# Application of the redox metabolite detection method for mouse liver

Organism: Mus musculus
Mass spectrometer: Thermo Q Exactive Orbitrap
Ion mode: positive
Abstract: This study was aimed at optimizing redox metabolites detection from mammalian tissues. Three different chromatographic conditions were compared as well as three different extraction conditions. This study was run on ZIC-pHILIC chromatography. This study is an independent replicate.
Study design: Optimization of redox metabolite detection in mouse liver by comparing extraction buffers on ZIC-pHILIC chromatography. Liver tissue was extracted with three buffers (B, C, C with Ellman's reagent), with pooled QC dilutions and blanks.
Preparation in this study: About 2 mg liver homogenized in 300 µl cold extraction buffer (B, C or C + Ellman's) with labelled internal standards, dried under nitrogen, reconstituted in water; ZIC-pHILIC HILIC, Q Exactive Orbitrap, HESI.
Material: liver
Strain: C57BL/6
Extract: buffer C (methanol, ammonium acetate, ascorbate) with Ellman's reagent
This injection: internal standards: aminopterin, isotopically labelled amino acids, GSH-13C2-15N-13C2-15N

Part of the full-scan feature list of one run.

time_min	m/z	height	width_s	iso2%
3.83	269.160	3.1e4	21	-
3.86	409.183	1.3e5	245	-
3.86	240.102	1.1e5	18	-
3.86	869.943	4.6e4	34	-
3.86	173.081	2.5e4	13	-
3.88	190.050	5.4e4	156	-
3.88	85.028	3.4e4	19	-
3.91	101.060	4.0e4	65	-
3.93	417.997	6.1e4	26	-
3.93	252.123	3.3e4	41	-
3.93	332.206	3.3e4	23	-
3.93	115.123	2.6e4	18	-
3.93	759.220	2.2e4	15	-
3.95	414.233	4.8e4	21	-
3.95	413.782	4.8e4	19	-
3.95	107.070	3.5e4	50	-
3.95	128.071	3.4e4	19	-
3.95	415.972	3.0e4	15	-
3.95	136.076	2.5e4	21	-
3.95	177.091	2.2e4	9	-
3.95	109.101	2.2e4	7	-
3.98	491.983	2.1e5	43	-
3.98	103.500	5.7e4	26	-
3.98	334.338	4.1e4	56	-
3.98	89.997	3.9e4	16	-
3.98	333.299	3.0e4	13	-
3.98	474.323	3.0e4	16	-
3.98	293.174	2.7e4	22	-
3.98	665.465	2.5e4	10	-
3.98	220.177	2.3e4	13	-
4.00	171.076	8.7e4	22	-
4.00	396.979	8.5e4	23	-
4.00	257.076	6.8e4	28	-
4.00	185.165	2.4e4	10	-
4.03	118.068	3.0e4	18	-
4.05	414.029	1.7e5	23	-
4.05	410.187	3.2e4	29	-
4.05	123.117	3.2e4	32	-
4.08	294.100	1.0e5	13	-
4.08	329.159	3.5e4	51	-
4.08	287.221	2.8e4	12	-
4.08	160.141	2.8e4	25	-
4.10	212.102	1.5e5	28	-
4.10	357.282	3.2e4	59	-
4.13	189.123	2.3e5	23	-
4.13	234.185	5.8e4	184	-
4.13	124.039	4.3e4	147	-
4.13	112.076	2.9e4	12	-
4.13	405.300	2.5e4	29	-
4.15	219.134	1.4e5	37	-
4.15	336.023	6.2e4	21	-
4.15	473.320	5.9e4	40	-
4.15	337.031	5.4e4	35	-
4.15	785.651	3.2e4	18	-
4.15	197.154	3.0e4	10	-
4.15	181.090	2.3e4	6	-
4.17	269.101	9.6e4	19	-
4.17	730.166	5.9e4	45	-
4.17	588.447	5.8e4	190	-
4.17	355.116	5.0e4	134	-
4.17	191.068	3.9e4	22	-
4.17	191.111	3.8e4	9	-
4.17	141.139	3.4e4	29	-
4.17	332.005	3.1e4	29	-
4.20	245.113	4.6e4	19	-
4.20	448.349	3.6e4	44	-
4.20	210.043	3.6e4	15	-
4.20	477.398	3.2e4	12	-
4.20	118.086	3.1e4	29	-
4.20	516.980	3.0e4	44	-
4.20	766.689	2.6e4	15	-
4.22	251.077	2.1e5	18	-
4.22	137.046	1.7e5	18	-
4.22	398.977	1.7e5	18	-
4.22	327.252	7.9e4	83	-
4.22	268.098	5.7e4	10	-
4.22	275.015	5.2e4	21	-
4.22	614.483	4.7e4	150	-
4.22	401.114	4.5e4	27	-
4.22	425.287	4.5e4	29	-
4.22	240.142	4.5e4	169	-
4.22	90.546	4.3e4	45	-
4.22	404.236	4.0e4	59	-
4.22	763.595	3.5e4	21	-
4.22	490.401	3.3e4	53	-
4.22	109.101	2.5e4	13	-
4.22	126.091	2.4e4	19	-
4.25	347.102	2.0e5	25	-
4.25	260.160	1.2e5	28	-
4.25	380.241	6.5e4	210	-
4.25	90.548	5.8e4	50	-
4.25	830.902	5.1e4	41	-
4.25	833.587	3.6e4	34	-
4.25	520.339	3.3e4	16	-
4.25	84.509	3.3e4	43	-
4.25	815.695	2.9e4	38	-
4.25	155.118	2.8e4	15	-
4.27	450.933	8.3e4	32	-
4.27	496.939	6.4e4	27	-
4.27	834.753	4.3e4	82	-
4.27	846.752	3.2e4	35	-
4.27	217.107	2.9e4	21	-
4.27	280.105	2.8e4	16	-
4.27	422.384	2.5e4	29	-
4.30	217.118	2.0e5	21	-
4.30	877.804	1.1e5	76	-
4.30	601.523	4.9e4	94	-
4.30	200.165	4.1e4	122	-
4.30	169.134	3.8e4	25	-
4.30	75.093	2.8e4	15	-
4.30	262.176	2.7e4	7	-
4.32	630.049	6.7e4	56	-
4.32	174.992	3.8e4	16	-
4.32	159.149	3.7e4	65	-
4.32	186.185	2.9e4	35	-
4.32	184.097	2.9e4	12	-
4.32	253.180	2.9e4	48	-
4.35	118.069	2.5e4	10	-
4.37	903.820	1.4e5	68	-
4.37	482.405	9.5e4	295	-
4.37	202.107	7.3e4	21	-
4.37	520.436	5.2e4	106	-
4.37	838.782	4.5e4	82	-
4.37	242.100	4.1e4	15	-
4.37	654.566	4.0e4	46	-
4.37	139.112	3.7e4	65	-
4.37	740.675	3.5e4	34	-
4.37	825.772	3.3e4	34	-
4.37	97.991	3.2e4	24	-
4.37	448.350	3.1e4	19	-
4.37	416.214	2.9e4	12	-
4.37	184.073	2.8e4	18	-
4.40	904.831	1.6e5	82	-
4.40	852.888	1.0e5	52	-
4.40	474.009	9.0e4	34	-
4.40	708.487	5.1e4	110	-
4.40	274.165	4.6e4	13	-
4.40	781.555	4.4e4	37	-
4.40	232.169	4.1e4	97	-
4.40	223.107	3.8e4	24	-
4.40	115.123	3.4e4	16	-
4.40	270.315	3.2e4	46	-
4.40	378.358	3.1e4	10	-
4.40	782.721	3.1e4	28	-
4.40	322.259	3.0e4	18	-
4.40	144.102	2.8e4	10	-
4.40	225.196	2.7e4	18	-
4.42	354.285	4.0e4	139	-
4.42	168.123	3.4e4	50	-
4.42	172.141	3.2e4	68	-
4.44	849.772	5.2e4	71	-
4.44	466.907	3.7e4	22	-
4.44	336.105	2.8e4	34	-
4.44	444.308	2.7e4	15	-
4.44	278.269	2.6e4	9	-
4.47	157.170	2.0e5	46	-
4.47	928.831	4.2e4	97	-
4.47	130.050	3.9e4	62	-
4.47	220.182	3.4e4	40	-
4.47	159.157	3.3e4	35	-
4.47	360.977	2.7e4	16	-
4.49	289.055	1.9e5	19	-
4.49	930.848	1.4e5	89	-
4.49	850.784	1.0e5	79	-
4.49	285.200	4.8e4	92	-
4.49	810.753	4.7e4	74	-
4.49	169.170	4.6e4	145	-
4.49	173.119	3.9e4	111	-
4.49	853.890	3.6e4	44	-
4.52	143.082	1.7e5	19	-
4.52	334.113	1.5e5	19	-
4.52	435.300	6.8e4	116	-
4.52	820.738	5.9e4	74	-
4.52	137.059	5.4e4	16	-
4.52	246.145	4.5e4	28	-
4.52	768.705	3.9e4	58	-
4.52	275.258	3.8e4	101	-
4.52	306.300	3.8e4	84	-
4.52	752.514	3.1e4	35	-
4.52	422.384	3.1e4	15	-
4.52	242.284	2.9e4	24	-
4.52	198.113	2.9e4	15	-
4.52	865.803	2.6e4	12	-
4.54	203.103	7.3e4	28	-
4.54	173.092	4.4e4	15	-
4.54	253.180	3.8e4	39	-
4.54	177.055	3.1e4	62	-
4.54	522.281	2.2e4	12	-
4.57	476.394	1.2e5	130	-
4.57	836.769	6.4e4	73	-
4.57	157.134	3.4e4	44	-
4.57	305.171	2.5e4	12	-
4.59	403.232	1.4e5	362	-
4.59	573.492	1.2e5	104	-
4.59	656.582	7.4e4	98	-
4.59	712.644	5.7e4	77	-
4.59	766.690	4.3e4	33	-
4.59	809.741	3.7e4	25	-
4.59	319.284	3.5e4	21	-
4.59	143.107	3.4e4	27	-
